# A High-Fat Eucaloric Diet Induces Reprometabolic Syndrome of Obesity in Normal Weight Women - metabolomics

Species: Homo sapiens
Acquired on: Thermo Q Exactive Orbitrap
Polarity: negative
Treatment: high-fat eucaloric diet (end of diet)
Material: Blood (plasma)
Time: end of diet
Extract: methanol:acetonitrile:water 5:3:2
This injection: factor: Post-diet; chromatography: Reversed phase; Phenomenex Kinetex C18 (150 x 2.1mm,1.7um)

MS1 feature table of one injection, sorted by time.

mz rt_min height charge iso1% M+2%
195.067 3.17 1.8e5 - - -
166.061 3.17 1.6e5 - - -
249.089 3.17 1.6e5 - - -
202.109 3.17 1.6e5 - - -
256.095 3.17 1.4e5 - - -
122.054 3.17 1.3e5 - - -
307.143 3.17 1.3e5 - - -
218.068 3.17 1.2e5 - - -
292.132 3.17 1.2e5 - - -
265.121 3.17 1.1e5 - - -
267.100 3.17 1.1e5 - - -
244.084 3.17 1.1e5 - - -
199.098 3.17 1.1e5 - - -
290.116 3.17 1.1e5 - - -
192.089 3.17 9.8e4 - - -
296.127 3.17 9.7e4 - - -
213.078 3.17 8.8e4 - - -
94.028 3.17 7.9e4 - - -
238.110 3.17 6.2e4 - - -
262.085 3.18 9.6e4 - - -
501.396 3.18 8.0e4 - - -
320.138 3.18 8.0e4 - - -
156.031 3.18 7.7e4 - - -
318.123 3.18 7.4e4 - - -
151.025 3.18 6.4e4 - - -
164.065 3.19 1.5e5 - - -
172.051 3.19 1.1e5 - - -
151.070 3.19 7.8e4 - - -
273.111 3.19 6.9e4 - - -
216.052 3.19 6.5e4 - - -
140.024 3.19 6.3e4 - - -
167.020 3.20 1.1e5 - - -
114.008 3.20 1.1e5 - - -
121.998 3.20 8.4e4 - - -
207.088 3.20 8.1e4 - - -
128.009 3.20 6.9e4 - - -
204.052 3.20 6.0e4 - - -
117.931 3.20 8.7e4 - - -
804.575 3.20 8.5e4 - - -
803.564 3.20 8.1e4 - - -
116.034 3.20 7.2e4 - - -
309.175 3.20 5.7e4 - - -
116.924 3.21 4.3e5 - - -
119.035 3.21 3.3e5 - - -
140.045 3.21 2.4e5 - - -
154.061 3.21 1.5e5 - - -
112.998 3.21 1.2e5 - - -
139.061 3.21 8.0e4 - - -
417.323 3.21 3.2e5 1 18 -
599.545 3.21 3.1e5 1 57 -
535.405 3.21 1.3e5 - - -
315.254 3.21 1.2e5 - - -
116.934 3.21 1.1e5 - - -
365.237 3.21 9.3e4 - - -
617.483 3.21 9.0e4 - - -
221.104 3.21 6.8e4 - - -
134.893 3.21 6.1e4 - - -
97.328 3.21 5.3e4 - - -
403.307 3.22 1.1e5 - - -
112.039 3.22 6.4e4 - - -
263.105 3.24 1.1e5 - - -
160.087 3.24 9.3e4 - - -
245.116 3.24 9.1e4 - - -
276.101 3.24 1.5e5 - - -
253.096 3.24 1.1e5 - - -
201.097 3.24 8.6e4 - - -
117.931 3.25 8.8e4 - - -
128.009 3.25 7.4e4 - - -
231.089 3.25 6.3e4 - - -
280.096 3.26 5.7e4 - - -
119.035 3.26 3.9e5 - - -
116.924 3.26 3.4e5 - - -
228.100 3.26 2.6e5 - - -
176.046 3.26 1.2e5 - - -
206.076 3.26 9.4e4 - - -
258.100 3.26 9.1e4 - - -
259.095 3.26 8.0e4 - - -
284.127 3.26 7.5e4 - - -
309.122 3.26 7.2e4 - - -
163.098 3.26 6.9e4 - - -
294.111 3.26 6.6e4 - - -
153.030 3.26 6.1e4 - - -
141.066 3.26 6.1e4 - - -
116.914 3.26 5.4e4 - - -
179.057 3.27 1.8e5 - - -
449.295 3.27 9.3e4 - - -
248.080 3.27 7.8e4 - - -
116.893 3.27 7.1e4 - - -
449.364 3.27 6.6e4 - - -
418.344 3.27 5.6e4 - - -
425.364 3.27 5.7e4 - - -
101.023 3.29 5.9e4 - - -
84.021 3.29 1.0e5 - - -
221.104 3.29 4.9e4 - - -
804.576 3.29 4.9e4 - - -
329.270 3.30 6.0e4 - - -
139.014 3.30 5.5e4 - - -
474.387 3.30 6.4e4 - - -
106.051 3.30 6.3e4 - - -
241.217 3.31 6.4e4 - - -
96.019 3.31 5.5e4 - - -
112.039 3.32 4.6e4 - - -
176.065 3.33 5.3e4 - - -
583.257 3.33 3.4e5 1 42 -
295.264 3.34 1.3e5 - - -
207.088 3.35 6.8e4 - - -
238.093 3.35 6.4e4 - - -
318.123 3.35 6.0e4 - - -
150.049 3.35 5.2e4 - - -
172.026 3.35 7.1e4 - - -
111.038 3.35 5.1e4 - - -
159.942 3.35 4.5e4 - - -
76.987 3.36 7.4e4 - - -
700.529 3.36 6.7e4 - - -
115.075 3.37 6.1e4 - - -
108.040 3.37 5.6e4 - - -
309.174 3.37 5.0e4 - - -
215.094 3.37 6.8e4 - - -
220.084 3.37 5.6e4 - - -
151.070 3.38 8.1e4 - - -
200.077 3.38 5.3e4 - - -
141.066 3.38 7.7e4 - - -
593.480 3.39 1.9e5 - - -
158.059 3.39 8.4e4 - - -
245.116 3.39 7.4e4 - - -
294.111 3.39 6.0e4 - - -
168.077 3.39 5.7e4 - - -
238.110 3.41 6.8e4 - - -
128.009 3.41 5.9e4 - - -
100.022 3.41 5.6e4 - - -
79.029 3.41 2.2e5 - - -
594.483 3.41 7.9e4 - - -
109.051 3.41 5.8e4 - - -
94.979 3.41 5.5e4 - - -
171.042 3.41 5.0e4 - - -
277.096 3.42 8.1e4 - - -
230.068 3.43 1.3e5 - - -
106.051 3.43 8.4e4 - - -
248.080 3.43 7.1e4 - - -
139.070 3.43 6.4e4 - - -
192.088 3.43 5.8e4 - - -
96.044 3.43 5.6e4 - - -
113.071 3.43 6.8e4 - - -
116.923 3.44 2.5e5 - - -
495.406 3.44 1.1e5 - - -
147.075 3.44 6.8e4 - - -
213.097 3.44 5.8e4 - - -
185.066 3.45 1.0e5 - - -
71.012 3.45 5.9e4 - - -
258.100 3.45 5.8e4 - - -
89.013 3.46 4.1e5 - - -
138.030 3.46 3.8e5 - - -
164.046 3.46 3.4e5 - - -
214.073 3.46 3.2e5 - - -
163.025 3.46 2.8e5 - - -
200.057 3.46 2.8e5 - - -
67.029 3.46 2.6e5 - - -
98.035 3.46 2.6e5 - - -
115.029 3.46 2.5e5 - - -
176.057 3.46 2.5e5 - - -
165.041 3.46 1.9e5 - - -
72.992 3.46 1.7e5 - - -
131.009 3.46 1.6e5 - - -
151.025 3.46 1.4e5 - - -
208.062 3.46 1.3e5 - - -
96.019 3.46 1.2e5 - - -
126.030 3.46 1.2e5 - - -
124.998 3.46 1.1e5 - - -
172.026 3.46 1.1e5 - - -
109.998 3.46 1.0e5 - - -
159.050 3.46 1.0e5 - - -
117.027 3.46 9.6e4 - - -
137.082 3.46 8.8e4 - - -
294.111 3.46 8.5e4 - - -
190.036 3.46 8.4e4 - - -
112.014 3.46 8.1e4 - - -
309.122 3.46 8.1e4 - - -
140.009 3.46 7.8e4 - - -
277.185 3.46 7.5e4 - - -
153.030 3.46 7.5e4 - - -
180.041 3.46 7.3e4 - - -
109.014 3.46 7.3e4 - - -
236.069 3.46 7.0e4 - - -
215.057 3.46 6.5e4 - - -
231.089 3.46 5.7e4 - - -
116.962 3.46 5.7e4 - - -
107.011 3.46 1.5e5 - - -
167.020 3.46 1.4e5 - - -
77.013 3.46 1.2e5 - - -
159.999 3.46 1.1e5 - - -
127.014 3.46 8.8e4 - - -
187.037 3.46 7.5e4 - - -
298.157 3.46 5.0e4 - - -
137.054 3.47 9.9e4 - - -
306.123 3.47 7.2e4 - - -
158.059 3.47 6.5e4 - - -
214.084 3.47 1.1e5 - - -
758.661 3.47 7.5e4 - - -
254.080 3.47 7.2e4 - - -
116.924 3.48 2.2e5 - - -
